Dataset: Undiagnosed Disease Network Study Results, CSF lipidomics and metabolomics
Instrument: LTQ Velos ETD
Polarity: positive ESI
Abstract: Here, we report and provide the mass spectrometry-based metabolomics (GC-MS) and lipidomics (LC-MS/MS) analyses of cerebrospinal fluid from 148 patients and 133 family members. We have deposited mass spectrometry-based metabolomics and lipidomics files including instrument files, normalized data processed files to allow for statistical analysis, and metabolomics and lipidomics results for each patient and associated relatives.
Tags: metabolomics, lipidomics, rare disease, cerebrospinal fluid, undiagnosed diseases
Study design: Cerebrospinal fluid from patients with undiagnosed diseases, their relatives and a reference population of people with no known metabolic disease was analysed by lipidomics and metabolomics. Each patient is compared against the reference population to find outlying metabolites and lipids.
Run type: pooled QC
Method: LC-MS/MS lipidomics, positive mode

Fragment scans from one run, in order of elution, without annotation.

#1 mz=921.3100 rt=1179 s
strong (>30%): 550.9330 611.3766 745.1243 817.1870 831.8053 833.2205 835.4683 840.6512 841.7300 861.5656 864.5231 897.9203 903.7068 905.0378

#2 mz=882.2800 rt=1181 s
strong (>30%): 150.8997 283.0432 287.0081 355.2992 356.0735 357.0703 358.0707 359.0619 431.2955 538.7548 548.3634 563.9240 679.0805 739.9942

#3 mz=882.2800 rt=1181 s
strong (>30%): 819.2053
medium (5-30%): 355.0668 356.0445 357.0339 358.0647 359.0337 373.1360 431.1586 448.0755 505.0679 578.2090 579.1848 581.0360 818.4139

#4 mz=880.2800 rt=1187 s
strong (>30%): 817.1561
medium (5-30%): 355.1204 356.0750 357.0342 373.1773 431.0560 447.1122 504.1398 505.1514 577.0949 578.4973 579.1173 795.6663 824.4851

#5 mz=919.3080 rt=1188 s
strong (>30%): 831.0204 833.5998
medium (5-30%): 756.9869 764.5510 790.5939 791.5173 834.6865 859.6748 861.5242 862.5454 863.5060 883.5384 900.7415 901.6177

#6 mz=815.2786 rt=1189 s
strong (>30%): 184.0378 639.4222 756.5034 774.1345 796.5752 797.5781
medium (5-30%): 110.8416 113.1303 138.9005 196.1202 214.8283 471.4108 693.3144

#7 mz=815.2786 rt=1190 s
strong (>30%): 755.5748 756.5652 797.6593
medium (5-30%): 497.5534 627.5764 701.6439 723.9606 741.6349 757.4794 771.6020 780.7749 787.6904 796.5873 806.9165

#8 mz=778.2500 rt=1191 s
strong (>30%): 357.0352 373.0995 374.1107 375.1023 431.1239 446.1885 447.1552 448.1504 449.1862 521.1538 523.1798
medium (5-30%): 371.1148 372.0784 445.1912

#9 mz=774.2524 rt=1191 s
strong (>30%): 184.0732 355.0694
medium (5-30%): 149.0434 181.9353 185.0778 223.0618 266.9959 281.0519 285.0108 299.0609 341.0177 359.0265 518.8141 649.6363

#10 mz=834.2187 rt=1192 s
strong (>30%): 774.5826 817.2357
medium (5-30%): 650.5350 727.1650 743.2579 775.5577 785.2888 816.1782
weak (<5%): 505.0165 801.1064

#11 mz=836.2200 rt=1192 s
strong (>30%): 819.0775
medium (5-30%): 729.1147 776.6404 817.8913
weak (<5%): 787.2129 803.2515

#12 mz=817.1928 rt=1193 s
strong (>30%): 711.0907 727.0792 757.5685 758.5466
medium (5-30%): 623.0322 697.0632 785.1839 799.2194
weak (<5%): 633.6151 801.2480

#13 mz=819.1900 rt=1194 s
strong (>30%): 638.6976 713.1766 729.1877 759.5629 787.2917 801.3050
medium (5-30%): 625.1940 639.7491 698.3201 699.1182 711.3223 712.2606 728.1842 760.6908

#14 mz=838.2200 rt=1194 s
strong (>30%): 821.1895
medium (5-30%): 184.1587 715.3297 731.2256 746.1475 747.2581 753.6038 789.1954 791.6289 802.8924 805.3846 819.5209 820.5755 822.0760

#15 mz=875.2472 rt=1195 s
strong (>30%): 790.6290 816.6236 817.6373
medium (5-30%): 789.9716 815.6144 857.7311

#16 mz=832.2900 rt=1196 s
strong (>30%): 146.9817 649.5162 773.5082
medium (5-30%): 281.0503 299.0611 341.0185 355.0695 359.0288 429.0893 627.5344

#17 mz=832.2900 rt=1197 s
strong (>30%): 429.0535 503.0431 741.1213 773.4670
medium (5-30%): 281.0123 355.1031 371.1534 445.0509 519.0304 649.5156 740.2224
weak (<5%): 299.0457 725.0222

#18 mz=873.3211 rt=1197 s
strong (>30%): 264.2916 518.4570 519.3267 530.7250 531.6506 548.6353 689.6030 690.5744 710.6442 757.6732 793.8747 812.7667 813.6246 814.6645

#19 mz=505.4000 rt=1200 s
strong (>30%): 281.0074 282.1006 283.0067 417.0459
medium (5-30%): 221.0529 223.0227 298.9350 300.0567 301.0462 343.0091 416.0958 487.4161 488.3672 496.8123

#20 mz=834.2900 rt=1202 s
strong (>30%): 184.0653 743.1678
medium (5-30%): 429.0350 431.1360 503.2242 504.1446 505.1021 741.9261 774.6018 817.2454
weak (<5%): 430.1382 727.0625

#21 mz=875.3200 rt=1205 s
strong (>30%): 756.5515 757.6688 815.5421 816.5208
medium (5-30%): 550.5642 551.4968 771.5146 772.6324 807.0840 814.6426 817.6351 835.5009 856.7153 857.7133

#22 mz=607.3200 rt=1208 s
strong (>30%): 279.1144 280.1178 607.3223
medium (5-30%): 223.0520 224.0552 241.0625 281.1203 297.1251 298.1288 336.1805 343.0858 344.0897 494.1940 550.2563

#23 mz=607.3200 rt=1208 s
strong (>30%): 241.0617 279.1024 280.1106 297.1003 336.2014 494.1956 550.2491 551.2499
medium (5-30%): 223.0470 298.0948 335.1770 354.1990 493.1965 495.1891

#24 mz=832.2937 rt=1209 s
strong (>30%): 146.9818 472.2495 478.3288 530.5267 551.5032 576.2974 649.5161 655.9016 713.4378 772.5144
medium (5-30%): 149.0450 548.5408 627.5354 710.4827

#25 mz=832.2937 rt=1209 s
strong (>30%): 478.3439 503.0758 576.3141 741.1002 743.9971 772.5042 773.5280
medium (5-30%): 281.0522 355.0321 429.1410 551.5536 610.0070 649.5964 670.0580

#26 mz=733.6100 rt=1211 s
strong (>30%): 184.0730
medium (5-30%): 185.0512 186.0248 715.7126
weak (<5%): 714.6252

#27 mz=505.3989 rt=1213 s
strong (>30%): 149.0443 281.0492 283.0489 295.2466 446.2726
medium (5-30%): 90.0998 96.9391 160.1681 197.9991 266.8670 267.7576 306.9919 478.9338

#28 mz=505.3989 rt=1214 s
strong (>30%): 221.2066 281.0396 282.0020 283.0048 343.0984 417.0534 446.3205 487.4721 488.3361 497.1925
medium (5-30%): 416.1624 445.1666 486.7463 491.9723

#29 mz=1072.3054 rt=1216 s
strong (>30%): 355.1496 1037.3008 1038.3656
medium (5-30%): 281.2255 298.9849 356.0779 371.0819 372.4127 429.3003 430.1827 503.2653 504.2535 519.2495 816.5206

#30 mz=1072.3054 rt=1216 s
strong (>30%): 355.1210 1037.2679
medium (5-30%): 250.9908 281.1147 340.9652 371.1393 429.0656 445.1513 503.0911 577.2277 799.1199 1035.9871 1036.6647
weak (<5%): 502.1900

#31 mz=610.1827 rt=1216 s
strong (>30%): 221.0844 355.0698
medium (5-30%): 147.0656 149.0449 239.0951 266.9991 281.0512 285.0098 299.0615 400.9847 415.0367
weak (<5%): 418.9954

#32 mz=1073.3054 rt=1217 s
strong (>30%): 355.0905 356.1577 447.1443 498.4548 1039.5399 1040.2357
medium (5-30%): 391.0437 430.0585 431.0786 432.3779 503.0441 521.3559 1023.2728 1041.5266

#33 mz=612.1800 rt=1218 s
strong (>30%): 221.0842 355.0696 356.0704 357.0677
medium (5-30%): 149.0447 222.0850 223.0808 266.9993 281.0509 283.0481 285.0095 287.0068 402.9820 417.0342

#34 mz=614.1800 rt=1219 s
strong (>30%): 223.0806 357.0679 358.0682 359.0655
medium (5-30%): 149.0448 221.0843 268.9960 283.0484 285.0096 287.0069 355.0696 356.0710 402.9830 404.9802

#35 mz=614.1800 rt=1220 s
strong (>30%): 357.0490 358.0293 359.0327
medium (5-30%): 283.0975 355.0567 356.0647 581.0671 597.0523
weak (<5%): 373.0535 375.0896

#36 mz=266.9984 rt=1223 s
strong (>30%): 169.1643 231.2491 249.2285 252.1688
medium (5-30%): 123.1348 125.0345 129.0665 149.0999 151.1796 176.1272 209.0977 237.2106 240.9828 251.2136

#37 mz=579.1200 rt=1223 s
strong (>30%): 221.1085 223.1108 283.0606 295.1192 355.1979 356.2181 357.1345 416.1232 416.9414 491.1071
medium (5-30%): 222.2059 281.2026 301.1362 561.5178

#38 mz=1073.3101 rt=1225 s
strong (>30%): 355.0833 372.1259 429.1901 430.1588 445.2982 1038.1952
medium (5-30%): 267.3145 281.1691 356.1976 503.1563 560.5509 575.6284 694.6821 800.2504

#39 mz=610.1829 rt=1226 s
strong (>30%): 221.0843 355.0697
medium (5-30%): 147.0655 149.0448 239.0951 266.9989 281.0511 285.0097 299.0616 400.9844 415.0365
weak (<5%): 418.9954

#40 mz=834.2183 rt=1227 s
strong (>30%): 146.9817 650.5194
medium (5-30%): 628.5384 649.5153 651.5238 774.5130
weak (<5%): 341.3053 342.3087

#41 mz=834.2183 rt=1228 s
strong (>30%): 774.5946
medium (5-30%): 650.5875 773.6943 775.5532 817.2070

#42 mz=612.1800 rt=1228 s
strong (>30%): 221.0843 355.0697 356.0706 357.0676
medium (5-30%): 149.0448 222.0844 223.0810 266.9993 281.0512 283.0480 285.0099 287.0067 402.9823 417.0355

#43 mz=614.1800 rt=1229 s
strong (>30%): 357.0675 358.0676 359.0654
medium (5-30%): 149.0452 151.0416 221.0845 222.0853 223.0805 283.0481 287.0068 355.0686 356.0698 402.9824 404.9807

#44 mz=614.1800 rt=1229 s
strong (>30%): 357.0447 358.0309 359.0018
medium (5-30%): 223.0566 355.0175 356.0396 373.1312 581.1783 597.2091
weak (<5%): 283.0591

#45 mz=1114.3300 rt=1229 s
strong (>30%): 667.2933 742.5756 818.3009 832.5242 856.7194 902.7430 951.5809 994.9117 996.3929 1029.7034 1072.0587 1078.0615 1095.8101 1096.5796

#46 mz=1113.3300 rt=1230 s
strong (>30%): 720.5902 773.5552 779.8381 783.7829 817.4491 833.5714 844.5693 885.5319 918.0316 1025.0186 1031.5442 1040.2166 1057.6151 1069.3309

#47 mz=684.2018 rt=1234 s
strong (>30%): 149.0448 221.0842 341.0180 400.9842 475.0033
medium (5-30%): 147.0655 167.0554 225.0431 239.0945 281.0510 285.0102 355.0699 359.0294 418.9963

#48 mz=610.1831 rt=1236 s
strong (>30%): 221.0842 355.0695
medium (5-30%): 147.0655 149.0447 239.0949 266.9989 281.0510 285.0095 299.0613 400.9843 415.0365
weak (<5%): 344.9762 418.9955

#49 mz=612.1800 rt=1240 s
strong (>30%): 221.0842 355.0697 356.0703 357.0676
medium (5-30%): 149.0448 223.0806 266.9987 268.9960 281.0509 283.0484 285.0096 287.0072 402.9820 417.0335

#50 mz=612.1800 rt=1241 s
strong (>30%): 355.0382 356.0431 357.0724
medium (5-30%): 373.1588 579.0970 594.5346 595.2850
weak (<5%): 281.0126 371.0976

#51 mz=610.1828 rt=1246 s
strong (>30%): 221.0843 355.0696
medium (5-30%): 147.0655 149.0448 239.0950 266.9989 281.0511 285.0096 299.0614 400.9844 415.0363
weak (<5%): 418.9948

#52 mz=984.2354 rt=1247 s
strong (>30%): 934.1812 950.0406
medium (5-30%): 788.0865 808.5126 809.6731 846.0776 877.0292 878.0947 926.5131 927.4880
weak (<5%): 933.2977

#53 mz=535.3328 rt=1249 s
strong (>30%): 329.1688 441.3019 479.3032
medium (5-30%): 235.0440 273.1733 291.1599 385.2315 423.2370

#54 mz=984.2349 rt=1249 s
strong (>30%): 933.2030 949.1844
medium (5-30%): 771.1647 787.0544 808.7245 845.1743 861.1448 876.5483 877.2440 926.6142

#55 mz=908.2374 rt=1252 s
strong (>30%): 281.0510 285.0097 341.0177 355.0696
medium (5-30%): 149.0446 223.0636 225.0429 266.9989 299.0615 305.9803 359.0285 429.0888
weak (<5%): 207.0320 371.1009

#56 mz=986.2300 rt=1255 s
strong (>30%): 879.1648 951.0226
medium (5-30%): 773.1031 789.0700 798.7797 842.5640 847.0933 861.1250 863.1223 878.5347 880.1286 935.2504 968.0272 969.0397

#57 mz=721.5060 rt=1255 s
strong (>30%): 133.0866 184.0733 495.2643 551.3274 607.3893
medium (5-30%): 126.1685 146.9822 196.2198 238.1220 254.9507 291.2315 496.2668 552.3306 639.2038

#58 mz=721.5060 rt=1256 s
strong (>30%): 663.4085 705.4799
medium (5-30%): 607.2817 661.2100 662.1329 664.4581 703.5663 704.5928
weak (<5%): 184.0630 465.1961 636.3832 702.5495 719.8902

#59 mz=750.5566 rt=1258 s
strong (>30%): 184.0733
medium (5-30%): 185.0769 186.0779

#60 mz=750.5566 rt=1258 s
strong (>30%): 184.0204
medium (5-30%): 185.0525 625.4972 626.5007 663.4644 706.6500 732.7117
weak (<5%): 186.1112

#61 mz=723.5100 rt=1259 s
strong (>30%): 663.5148 664.5220
medium (5-30%): 599.6242 705.3902 706.5746
weak (<5%): 607.3655 608.4868

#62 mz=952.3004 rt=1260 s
strong (>30%): 281.0513 285.0099 341.0180 355.0697
medium (5-30%): 147.0659 149.0449 207.0330 221.0849 223.0641 225.0430 266.9991 299.0613 359.0281 429.0893

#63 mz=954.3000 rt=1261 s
strong (>30%): 429.0434 431.0456 891.0329
medium (5-30%): 281.0302 355.0405 356.0297 357.0341 371.0712 430.0635 447.0967 653.1701
weak (<5%): 341.0553 503.0587 505.1163

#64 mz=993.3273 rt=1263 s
strong (>30%): 740.6292 805.3636 905.1396 908.5942 933.6014 975.9230 984.8882
medium (5-30%): 495.3671 686.5403 796.8337 911.5759 932.3735 936.7571 976.7697

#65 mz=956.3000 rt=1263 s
strong (>30%): 431.1023 892.2872 893.2029
medium (5-30%): 355.0112 356.0234 357.0515 359.2108 429.0074 430.0598 432.0889 433.0461 447.1807 655.2142 891.1826

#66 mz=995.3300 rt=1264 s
strong (>30%): 577.4383 740.5945 792.8030 833.6876 879.6857 891.4609 907.5047 910.2434 911.0914 923.5594 934.1934 936.7533 951.0026 959.8298

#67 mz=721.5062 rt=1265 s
strong (>30%): 184.0410 185.1140 256.3177
medium (5-30%): 186.0485 379.2623 387.2614 425.1127 447.4385 481.4200 575.1241 591.8640 609.3477 636.2595 703.3972

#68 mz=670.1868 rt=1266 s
strong (>30%): 221.0845 341.0180 355.0699 359.0286
medium (5-30%): 147.0657 149.0449 225.0430 239.0952 266.9993 281.0513 285.0099 299.0617 400.9846 429.0889

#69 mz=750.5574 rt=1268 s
strong (>30%): 184.0732
medium (5-30%): 185.0763 186.0768 370.8970 417.9602 495.2360 496.2391
weak (<5%): 143.0823 217.7622 374.8805 528.6547

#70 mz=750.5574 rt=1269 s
strong (>30%): 184.0777 625.5854 626.6146 663.4641 691.5649 692.5190 706.7280 707.5179 721.1269 732.3164 733.3887
medium (5-30%): 544.5981 662.5857 718.5616

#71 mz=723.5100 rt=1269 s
strong (>30%): 184.0733
medium (5-30%): 185.0768 186.0782 495.2371 608.3842
weak (<5%): 131.0712 154.8026 340.6850 398.9165 454.9385 557.1890

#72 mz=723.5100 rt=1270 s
strong (>30%): 184.0581 599.3754 663.4781 664.4810 705.6068 706.5462
medium (5-30%): 185.1345 186.1206 462.5161 467.3137 665.2742 680.3600 687.7349 704.7784

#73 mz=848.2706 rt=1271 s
strong (>30%): 281.0514 341.0181 355.0700
medium (5-30%): 149.0449 184.0737 223.0638 225.0435 266.9995 285.0102 299.0620 359.0283 371.1031 429.0886

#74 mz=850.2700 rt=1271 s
strong (>30%): 281.0512 285.0101 341.0167 355.0695 356.0694 357.0671
medium (5-30%): 223.0630 225.0433 266.9986 299.0630 342.0182 343.0155 359.0294 361.0256

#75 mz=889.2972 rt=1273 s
strong (>30%): 183.9888 506.9922 604.4439 605.4146 768.7279 829.8231 831.7657 850.6271 851.6603 852.8104 853.7865 870.8623 871.9026
medium (5-30%): 427.4713

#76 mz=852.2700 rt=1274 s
strong (>30%): 357.1594 371.1428 372.1093 373.1319 374.1447 431.0953 445.1465 446.1857 447.1279 448.1394 449.1505 766.7744 767.6657 792.5911

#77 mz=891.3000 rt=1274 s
strong (>30%): 309.3392 803.0383 806.5979 832.6411 833.5569 861.4905 873.7083
medium (5-30%): 492.4230 504.4982 559.9186 607.3732 669.9410 766.7194 855.2587

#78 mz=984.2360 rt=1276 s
strong (>30%): 787.0411 877.1676
medium (5-30%): 770.9616 796.5394 834.5989 845.1942 876.3134 898.6727 925.5650 948.9822 965.7146 966.6430 967.2781 973.1044

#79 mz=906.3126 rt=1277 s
strong (>30%): 281.0510 341.0176 355.0698
medium (5-30%): 147.0658 149.0448 221.0841 223.0637 225.0430 266.9990 285.0095 299.0614 359.0284 400.9840 429.0881

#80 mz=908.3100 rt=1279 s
strong (>30%): 355.0605 817.2681
medium (5-30%): 356.0449 357.0732 429.0590 431.0334 447.1823 503.1304 504.1423 505.1044 578.1735 579.0824 815.5640 816.4997

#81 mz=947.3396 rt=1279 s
strong (>30%): 768.5576 769.6668 861.7139 862.5676 886.5139 901.6858
medium (5-30%): 689.3676 766.7216 793.0958 817.8022 873.6780 879.9248 903.5128 928.7848

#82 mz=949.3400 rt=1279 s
strong (>30%): 820.6578 891.5859 931.7773 933.1923
medium (5-30%): 659.8211 742.7664 766.7737 768.6631 792.6794 858.4547 873.3609 876.6794 889.3425 890.5719

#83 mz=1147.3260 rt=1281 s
strong (>30%): 1113.3638
medium (5-30%): 281.0851 355.1367 356.1393 357.0831 371.1397 429.1723 430.1902 431.1411 446.0880 503.1462 577.1955 1097.2395 1112.1805

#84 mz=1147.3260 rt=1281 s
strong (>30%): 355.1307 429.2133 1112.0973
medium (5-30%): 251.0174 281.1266 340.9521 342.0090 356.1467 371.0708 430.1564 445.1417 503.2109 1096.3739 1110.4827

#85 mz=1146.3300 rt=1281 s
strong (>30%): 355.0272 429.1254 1110.7546 1111.4180
medium (5-30%): 267.0156 281.0596 341.0614 371.2042 445.2530 503.2114 577.0325 651.1901 873.2815 1109.1644

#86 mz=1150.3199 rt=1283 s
strong (>30%): 1115.2493
medium (5-30%): 355.1200 356.2141 357.1198 428.9329 430.0978 431.2196 505.0967 507.0352 1113.8815

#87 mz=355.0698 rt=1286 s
strong (>30%): 266.9909
medium (5-30%): 268.9066 284.9423 339.0080

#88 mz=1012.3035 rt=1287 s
strong (>30%): 237.0791 266.9989 281.0508 285.0093 299.0613 341.0176 355.0695 359.0280
medium (5-30%): 149.0448 207.0323 221.0843 223.0635 225.0427 429.0881

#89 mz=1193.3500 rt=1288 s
strong (>30%): 450.1210 756.1428 803.7877 840.2347 925.3773 1108.3505 1129.8816 1135.5476
medium (5-30%): 746.5441 839.6122 872.6802 1142.7264 1154.2001 1177.7697

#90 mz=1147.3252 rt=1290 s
strong (>30%): 431.0671 1111.6016 1113.3793
medium (5-30%): 342.0961 355.0449 356.0341 356.9363 371.1805 371.9576 429.0475 446.2231 890.2795 1097.2875 1112.6949

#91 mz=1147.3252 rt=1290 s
strong (>30%): 429.1320 1111.9806
medium (5-30%): 267.8708 281.1275 325.1105 355.2323 356.0966 371.1838 430.0909 503.0878 577.0930
weak (<5%): 266.9930 799.2656
